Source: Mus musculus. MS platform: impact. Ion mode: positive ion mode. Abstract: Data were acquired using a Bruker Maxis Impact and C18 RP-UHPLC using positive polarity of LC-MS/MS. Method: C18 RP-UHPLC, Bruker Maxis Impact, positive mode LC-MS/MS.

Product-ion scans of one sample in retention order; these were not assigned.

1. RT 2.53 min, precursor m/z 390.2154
70.0655 10
91.0533 7
112.0867 6
115.0851 10
119.0479 13
120.0495 4
123.0430 10
124.0456 3
129.1008 8
136.0738 90
137.0772 31
138.0658 6
147.0430 6
150.0529 3
157.0955 12
158.0972 5
165.0526 21
166.0554 8
182.0813 6
183.0845 4
185.0934 13
186.1001 5
202.1162 3
209.1008 13
210.1052 8
227.1119 100
228.1141 47
229.1164 11
244.1378 55
245.1397 29
246.1416 10
265.1159 4
275.1502 4
379.2035 18
380.2085 21
381.2093 5

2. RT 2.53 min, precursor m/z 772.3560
70.0655 1
136.0748 1
157.0957 1
185.0901 3
202.1156 1
209.1017 1
227.1118 10
228.1148 1
233.1256 1
244.1380 6
245.1390 1
261.1192 1
269.1097 2
348.1544 1
366.1633 11
367.1654 2
379.2054 2
390.1732 2
407.1991 3
408.2041 1
529.2239 2
530.2288 1
591.2810 1
609.2930 6
610.2960 2
611.2951 1
742.3442 1
754.3474 1
755.3438 1
772.3555 100

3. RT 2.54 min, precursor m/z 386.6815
70.0653 9
91.0539 5
112.0859 4
115.0856 6
119.0480 10
123.0427 8
136.0742 79
137.0771 7
138.0652 5
147.0422 6
150.0543 3
157.0960 10
165.0527 18
166.0557 2
182.0797 8
185.0926 12
192.0749 2
202.1163 4
209.1011 14
227.1116 100
228.1144 12
244.1380 56
245.1409 7
275.1479 5
320.1590 2
348.1617 2
379.2056 25
380.2076 5

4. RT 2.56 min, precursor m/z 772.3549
136.0733 2
157.0981 1
185.0908 5
202.1144 1
203.1010 1
209.1037 1
227.1117 13
228.1133 1
233.1298 1
242.1442 1
244.1381 7
245.1390 1
261.1205 1
269.1110 3
348.1540 1
362.1779 1
366.1622 16
367.1695 2
373.1504 1
379.2043 3
390.1756 3
391.1769 1
407.2010 4
408.2012 1
428.1868 1
529.2231 3
530.2244 1
591.2843 1
609.2921 10
610.2945 3
611.3043 1
743.3378 1
754.3400 1
755.3369 1
769.3554 1
772.3539 100

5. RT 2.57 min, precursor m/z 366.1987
86.0959 64
87.0991 4
119.0480 5
123.0426 10
136.0739 74
137.0768 5
147.0423 7
157.1317 41
158.1353 3
165.0527 55
166.0564 5
182.0792 100
183.0825 7
185.1265 10
207.1105 6
253.1157 23
254.1173 2

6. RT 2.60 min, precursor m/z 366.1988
86.0957 77
87.0995 2
119.0480 6
120.0804 2
123.0418 11
136.0738 75
137.0793 5
147.0438 7
157.1321 39
158.1362 2
165.0528 59
166.0552 5
182.0788 100
183.0820 7
185.1259 11
207.1105 6
253.1147 18

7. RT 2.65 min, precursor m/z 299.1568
70.0651 5
84.0438 4
98.0591 3
103.0529 17
112.0854 8
115.0851 3
120.0790 100
121.0820 9
140.0797 4
157.1061 7
166.0838 4
185.1005 4
228.0984 4
245.1250 4
270.1192 2
286.1470 3
287.1462 19
288.1492 3

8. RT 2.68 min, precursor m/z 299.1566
70.0649 5
84.0438 4
98.0587 2
103.0528 18
112.0852 7
115.0846 3
120.0790 100
121.0820 8
140.0795 3
157.1061 6
166.0838 4
185.1005 4
228.0984 5
245.1250 4
270.1199 2
286.1474 2
287.1458 17
288.1488 2

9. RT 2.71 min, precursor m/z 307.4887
72.0816 5
84.0413 6
84.0801 21
91.0531 7
103.0536 21
110.0699 60
111.0719 4
120.0789 100
121.0832 11
123.0547 4
129.1010 23
130.0561 4
136.0725 9
166.0580 14
209.0866 7
212.1137 7
217.0943 6
226.1164 8
235.1142 4
237.1350 7
257.1373 7
276.1539 4
285.1242 7
286.1355 5

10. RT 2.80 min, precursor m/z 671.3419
86.0967 1
112.0847 3
115.0854 1
136.0746 3
140.0803 1
157.1062 4
182.0781 1
233.1240 3
239.0999 2
249.1552 3
260.1358 2
261.1203 3
275.1461 18
276.1491 3
277.1503 2
286.1118 1
292.1713 2
303.1399 6
304.1418 1
320.1673 2
352.1825 1
388.2278 2
405.2559 2
416.2248 1
433.2467 1
473.2423 1
490.2690 2
491.2568 4
492.2578 1
508.2803 14
509.2816 4
510.2935 1
654.3154 14
655.3149 5
656.3235 1
671.3420 100

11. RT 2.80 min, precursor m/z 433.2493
70.0643 3
84.0797 8
86.0955 13
110.0708 11
112.0854 5
115.0856 8
120.0788 9
129.1005 14
130.0627 3
131.1152 3
136.0740 8
141.1014 2
155.1153 3
156.1118 5
157.1061 3
158.0903 8
166.0839 3
175.1164 21
183.1465 3
185.1007 9
208.1414 3
211.1420 7
229.1542 3
253.1622 44
254.1657 5
259.1504 3
262.1517 4
263.1330 4
270.1885 13
271.1749 9
288.1989 100
289.2018 14
292.1719 3
305.1558 29
306.1591 4
322.1825 8

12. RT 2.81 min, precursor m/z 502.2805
84.0438 14
86.0957 25
101.0697 18
102.0538 14
129.0640 16
132.1000 25
147.0739 10
195.0735 3
196.1419 4
197.1257 39
198.1274 5
212.0998 7
214.1519 2
215.1360 49
216.1388 7
223.0679 3
225.1203 5
230.1102 2
240.0944 24
241.0840 4
242.1465 85
243.1310 100
244.1340 14
258.1049 11
260.1568 26
261.1597 4
308.1564 4
354.1612 11
355.1632 2
371.1875 14
372.1747 9
389.1985 4

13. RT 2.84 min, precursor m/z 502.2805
84.0438 14
86.0958 28
101.0696 19
102.0539 15
129.0639 17
132.0998 27
147.0741 9
195.0738 4
196.1423 4
197.1255 39
198.1272 5
212.0996 7
214.1519 2
215.1361 49
216.1391 6
223.0679 3
225.1204 5
230.1107 2
240.0942 23
241.0829 4
242.1465 85
243.1307 100
244.1337 13
258.1053 12
260.1568 24
261.1589 3
308.1568 4
354.1618 11
355.1641 2
371.1876 13
372.1735 7
389.1975 4

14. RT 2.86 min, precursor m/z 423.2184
84.0439 2
91.0533 3
119.0474 6
132.0998 6
136.0736 100
137.0769 10
147.0418 7
164.0682 2
181.0947 24
182.0977 3
197.1260 9
202.0836 5
242.1467 17
243.1312 10
258.0724 4
260.1569 2
275.0988 3
292.1249 4

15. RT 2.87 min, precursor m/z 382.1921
84.0785 4
86.0950 5
91.0535 3
110.0689 11
112.0849 3
115.0847 3
119.0463 12
120.0785 4
129.0991 8
132.0999 10
136.0733 100
137.0755 9
173.1274 6
178.0833 7
201.1202 3
219.1307 10
220.1318 3
223.1049 8
240.1239 2
251.0995 3
299.2121 2

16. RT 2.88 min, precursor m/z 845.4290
136.0736 52
137.0764 4
181.0587 2
181.0946 32
182.0988 3
242.1464 8
243.1307 10
260.1566 18
261.1583 2
264.1299 11
275.0982 15
276.1020 2
292.1249 100
293.1269 17
294.1296 2
389.1676 3
406.1918 12
407.1951 3
423.2180 81
424.2210 19
425.2232 3

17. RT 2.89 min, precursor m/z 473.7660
70.0651 2
84.0439 2
84.0802 3
86.0959 3
91.0536 4
101.0697 3
119.0478 8
129.0643 4
129.1007 22
132.1000 8
136.0738 100
137.0770 10
146.0902 4
147.0420 8
169.1312 20
170.1343 2
181.0949 17
182.0986 3
197.1259 12
202.0842 3
203.1363 6
239.1113 3
239.1473 10
240.0956 3
240.1313 12
254.1464 2
257.1226 2
258.0727 3
268.1638 8
275.0993 3
292.1252 8
325.2192 3
351.1625 2
367.2043 3
399.2554 8
465.2411 2

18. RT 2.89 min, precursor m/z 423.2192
70.0655 2
84.0436 5
86.0961 4
91.0533 3
101.0700 2
110.0697 8
119.0476 6
129.1007 3
130.0484 3
132.0998 7
136.0381 3
136.0739 100
137.0769 10
147.0420 7
164.0690 2
181.0947 23
182.0979 3
183.1473 2
197.1259 8
202.0833 5
231.1208 11
242.1470 17
243.1317 10
246.1613 3
251.1531 3
254.1567 2
258.0728 3
260.1576 3
271.1840 2
275.0988 2
292.1248 3
365.2241 2
382.2509 2

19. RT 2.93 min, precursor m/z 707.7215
148.0584 33
185.0543 25
198.1229 18
203.0638 26
226.1157 67
228.0470 26
228.1304 33
245.0750 57
262.1007 99
355.1577 69
358.1570 22
375.1841 25
454.2243 19
488.7976 20
506.9613 32
519.3080 49
549.6403 64
549.9738 73
550.3101 42
550.6447 17
582.6630 43
582.9957 53
583.3323 20
590.3357 19
620.6882 29
621.0249 21
632.8845 34
633.3853 19
646.8818 100
647.3823 91
647.8840 41
658.7042 32
659.0354 35
702.0455 26
702.3780 18
707.7229 48

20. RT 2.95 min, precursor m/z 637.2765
70.0653 5
141.1006 5
157.0954 16
166.0845 5
167.0806 3
169.0951 6
171.0746 4
185.0900 31
186.0928 3
189.0851 11
203.1003 2
217.0795 41
218.0827 4
235.1050 3
242.1105 2
253.1156 25
254.1187 4
256.1260 4
270.1051 3
288.1160 16
289.1190 2
312.1156 6
332.1572 6
350.1674 100
351.1700 21
352.1728 3
385.1678 4
421.2038 15
422.2068 3
472.1993 3
637.2759 5

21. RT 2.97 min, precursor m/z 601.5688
70.0653 4
72.0810 3
84.0802 10
104.0520 3
110.0703 7
129.1008 100
130.1035 8
136.0743 7
155.0890 2
157.0955 7
165.0532 3
175.0885 3
182.0790 3
198.1217 3
201.0863 2
216.1319 19
217.1325 7
226.1526 35
227.1551 6
228.1671 3
231.1216 7
240.1323 3
245.1268 3
256.1631 2
266.1591 8
297.1889 5
310.1734 10
311.1743 2
315.1996 5
407.2246 13
408.2270 4
427.7543 3
443.2932 3
471.2894 5
554.3199 2
601.5692 5

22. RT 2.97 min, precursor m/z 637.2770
70.0652 6
129.1009 3
141.1003 5
157.0953 19
166.0848 6
167.0803 4
169.0955 7
171.0747 5
185.0901 37
186.0933 3
189.0852 11
203.1001 2
217.0798 46
218.0825 4
235.1060 4
242.1121 2
253.1155 30
254.1200 4
256.1264 4
270.1053 3
288.1161 16
289.1193 2
312.1167 6
314.1366 2
332.1572 6
339.1642 2
350.1677 100
351.1703 23
352.1725 3
385.1689 4
421.2036 15
422.2077 3
472.1985 3
637.2756 4

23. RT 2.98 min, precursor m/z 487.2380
70.0658 3
84.0802 2
91.0538 4
101.0702 3
115.0855 4
119.0480 9
120.0797 5
129.1008 14
136.0742 100
137.0773 10
147.0424 10
165.0532 6
181.0953 14
182.0800 7
198.1217 4
202.0843 3
222.1213 3
226.1163 12
239.1479 6
240.1323 7
241.1327 2
245.1257 3
247.1053 4
258.1579 3
275.0993 2
292.1265 14
293.1119 7
304.1625 3
310.1376 3
369.1890 3
387.2000 4
390.1626 13
391.1659 3
404.2251 6
407.1889 13
408.1924 3

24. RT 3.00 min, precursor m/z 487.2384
70.0654 4
84.0442 2
84.0805 3
91.0538 5
101.0705 3
115.0856 5
119.0480 9
120.0795 6
129.1009 14
136.0743 100
137.0773 11
147.0425 10
165.0527 6
181.0955 14
182.0797 6
198.1214 5
202.0838 3
222.1214 2
226.1163 11
239.1481 6
240.1322 7
245.1261 3
247.1048 3
258.1578 3
275.0996 2
292.1263 12
293.1119 7
304.1623 2
310.1378 3
369.1889 4
387.1997 4
390.1624 11
391.1652 3
404.2251 6
407.1889 11
408.1915 3

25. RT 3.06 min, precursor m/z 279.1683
86.0963 23
103.0529 10
120.0795 100
121.0831 9
166.0867 5
201.0473 4
219.0548 4

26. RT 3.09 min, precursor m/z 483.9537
70.0658 5
72.0814 4
84.0809 15
86.0966 3
104.0520 4
110.0709 9
120.0802 3
127.0859 3
129.1014 100
130.0490 7
130.1044 8
136.0748 10
141.1010 2
147.0752 7
155.0857 3
157.0963 4
165.0537 4
169.0960 3
175.0893 3
182.0801 3
201.0867 2
215.1368 4
216.1334 10
217.1330 5
226.1540 19
227.1555 3
228.1684 2
231.1231 9
240.1331 6
266.1599 6
272.1585 2
297.1909 4
310.1751 8
315.2010 3
407.2273 8
439.7434 3

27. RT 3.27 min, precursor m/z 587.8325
84.0452 32
86.0970 60
102.0551 50
110.0714 59
166.0863 56
169.1339 87
197.1289 74
198.1252 35
212.0924 36
216.0986 27
226.0826 27
226.1192 79
229.1192 38
231.1245 72
244.0932 40
246.1609 27
251.1559 38
263.1395 100
294.1460 36
326.1722 68
355.1617 87
365.2299 31
382.2573 28
422.2644 44
431.9304 47
454.2308 28
488.8025 37
491.3198 41
506.9659 40
519.3157 89
520.3191 27
549.6483 83
549.9815 90
550.3147 48
582.6696 37
583.0039 29

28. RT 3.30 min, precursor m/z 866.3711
129.1022 4
136.0759 16
185.0930 5
205.0976 8
216.0981 4
216.1343 3
224.1044 5
226.1194 3
242.1142 12
259.1410 3
285.1565 9
313.1516 32
314.1545 5
333.1560 3
350.1364 8
354.2150 4
420.1901 3
428.1795 3
447.1881 3
499.2262 6
517.2423 100
518.2452 28
519.2467 6
530.2960 4
591.2424 3
632.3760 4
634.2836 4
643.3799 3
662.2804 16
663.2830 6
680.3055 10
681.3076 4
681.9105 4
682.4111 3
839.4985 3
866.3709 11

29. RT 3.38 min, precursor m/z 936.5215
129.1028 6
147.0771 5
173.1293 12
198.1249 3
201.1247 8
216.0992 4
226.1198 11
337.1886 3
354.2162 18
355.2184 4
357.2144 5
425.2528 8
503.2491 4
515.2850 5
524.3224 11
525.3250 3
622.8128 4
631.3440 3
723.4310 3
730.4141 9
731.4182 3
732.4367 22
732.9383 16
733.4382 7
767.9731 3
768.4737 3
781.9706 26
782.4729 22
782.9728 11
783.4760 4
843.4980 11
844.5007 5
884.4684 5
884.9720 5
885.4724 3
936.5202 100

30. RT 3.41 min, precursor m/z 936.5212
129.1029 15
147.0782 9
173.1293 24
201.1244 16
216.0997 6
216.1361 6
226.1205 22
337.1897 8
354.2157 32
355.2185 7
357.2138 9
416.2157 5
425.2545 16
470.7766 5
503.2505 6
524.3229 17
525.3273 6
622.8087 5
631.3461 5
720.4476 5
730.4160 14
731.4138 5
732.4371 35
732.9405 26
733.4401 13
767.9700 6
781.9719 38
782.4714 36
782.9762 19
783.4728 5
843.4957 16
844.4976 7
884.4718 8
884.9693 8
885.4686 6
936.5208 100

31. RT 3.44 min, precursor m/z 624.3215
86.0977 3
132.1024 4
217.0834 6
217.1348 2
219.1357 5
245.0782 7
393.9744 2
475.9977 2
477.9927 4
540.0104 11
558.0200 4
622.0334 100

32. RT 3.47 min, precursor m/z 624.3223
393.9731 2
475.9970 2
477.9934 4
540.0092 11
558.0214 4
622.0335 100

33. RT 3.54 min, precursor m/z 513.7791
70.0670 8
72.0826 3
110.0718 11
119.0495 3
120.0815 10
127.0870 5
129.1026 3
136.0767 100
137.0797 11
155.0831 32
156.0780 61
157.0813 5
183.1506 16
217.1353 44
218.1380 8
235.1463 24
236.1478 4
240.1722 6
245.1304 13
246.1312 2
252.1366 13
253.1381 2
263.1414 5
269.1633 5
337.2265 31
338.2292 7
365.2212 18
366.2191 18
367.2206 4
382.7126 3
383.2248 3
423.2390 21
424.2404 6
474.2863 3
484.2947 2
502.2824 2

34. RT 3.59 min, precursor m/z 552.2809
84.0461 4
101.0720 5
119.0504 3
136.0772 100
137.0802 9
141.0674 4
147.0460 2
165.0565 11
182.0836 17
183.0858 2
183.1516 25
184.1544 3
197.1304 3
211.1467 14
230.1160 3
247.1108 9
254.1531 3
268.1690 15
269.1276 3
292.1333 11
293.1176 14
294.1205 2
299.1428 52
300.1459 11
310.1427 3
327.1384 25
328.1417 5
333.1119 3
351.2070 12
352.2097 3
369.2180 6
386.2444 2
426.2087 5
433.1769 3
497.2783 3
523.2617 3

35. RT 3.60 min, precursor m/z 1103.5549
183.1516 3
211.1473 3
268.1692 5
299.1428 5
310.1440 3
327.1382 11
351.2074 3
369.2184 8
426.2080 6
450.2039 2
468.2147 3
479.2672 3
497.2785 10
498.2795 2
523.2621 3
636.3475 4
660.3442 7
661.3377 4
678.3545 100
679.3577 36
680.3594 8
693.3682 4
777.4247 9
778.4256 4
794.4182 5
795.4202 2
922.4785 5
923.4803 2
1085.5442 2
1103.5562 37

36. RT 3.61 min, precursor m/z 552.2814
70.0672 4
84.0460 4
86.0978 3
101.0726 5
119.0506 4
123.0452 3
129.1042 4
136.0771 100
137.0808 10
141.0671 4
159.0789 3
165.0568 12
182.0830 18
183.1514 25
184.1553 3
197.1313 4
211.1464 13
230.1159 3
247.1116 8
254.1537 3
268.1691 14
269.1282 3
292.1334 10
293.1173 11
299.1424 46
300.1453 8
310.1444 3
327.1378 25
328.1415 5
333.1120 3
351.2065 10
368.2363 2
369.2172 5
386.2448 3
426.2073 5
497.2762 2

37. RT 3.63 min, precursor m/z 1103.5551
136.0770 2
183.1513 4
211.1459 3
230.1168 2
268.1693 6
269.1269 2
293.1170 2
299.1436 6
310.1428 5
327.1388 14
328.1407 3
351.2070 4
369.2194 9
426.2081 8
450.2011 2
468.2148 3
479.2658 3
497.2762 10
523.2609 4
636.3464 4
660.3436 7
661.3371 4
678.3541 100
679.3568 33
680.3589 7
693.3685 4
777.4247 8
778.4293 4
794.4196 5
795.4214 3
922.4800 4
923.4797 2
1085.5439 2
1103.5568 32

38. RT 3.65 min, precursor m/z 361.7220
61.0127 2
84.0821 14
86.0985 14
103.0553 3
104.0550 13
120.0827 47
121.0858 5
127.0859 3
129.1033 100
130.0697 5
130.1062 8
152.1460 4
155.1189 3
166.0875 14
175.0918 9
183.1149 4
195.1514 3
197.1677 11
199.1821 9
200.1422 22
210.1265 10
214.1942 2
224.1772 7
225.1662 2
241.1550 3
241.1824 4
242.1867 4
251.1808 8
252.1739 3
270.1849 16
283.1778 2
285.2337 2
295.2150 11
296.2156 2
313.2249 12
355.2744 2

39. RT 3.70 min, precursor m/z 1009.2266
129.1036 8
166.0878 6
173.1293 14
201.1258 11
216.1001 5
226.1200 17
354.2172 23
365.1855 6
398.2052 4
425.2550 11
503.2494 5
524.3240 13
575.3233 6
631.3471 5
720.4436 4
730.4141 12
731.4146 4
731.8643 4
732.4391 26
732.9415 20
733.4402 10
767.9755 5
768.4764 5
781.9731 38
782.4733 30
782.9776 15
783.4796 6
843.4999 12
844.5005 6
930.5190 5
930.8583 4
931.1846 4
954.1954 5
993.5221 5
994.0295 4
1009.2250 100

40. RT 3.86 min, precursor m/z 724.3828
86.0985 18
120.0829 9
132.1040 17
169.1364 52
173.1313 10
187.1477 19
197.1320 48
198.0908 10
215.1427 24
216.1014 15
217.1373 12
233.1539 100
234.1570 13
245.1328 14
285.1243 16
302.1760 10
326.1773 71
327.1783 20
328.1729 14
346.1825 16
391.6965 12
423.2308 12
444.2213 9
457.2159 15
475.2273 24
542.7609 31
543.2618 21
551.7666 19
552.2684 13
562.2614 9
570.3027 21
653.3407 10
658.8344 17
659.3354 16
671.3521 18
715.3763 10
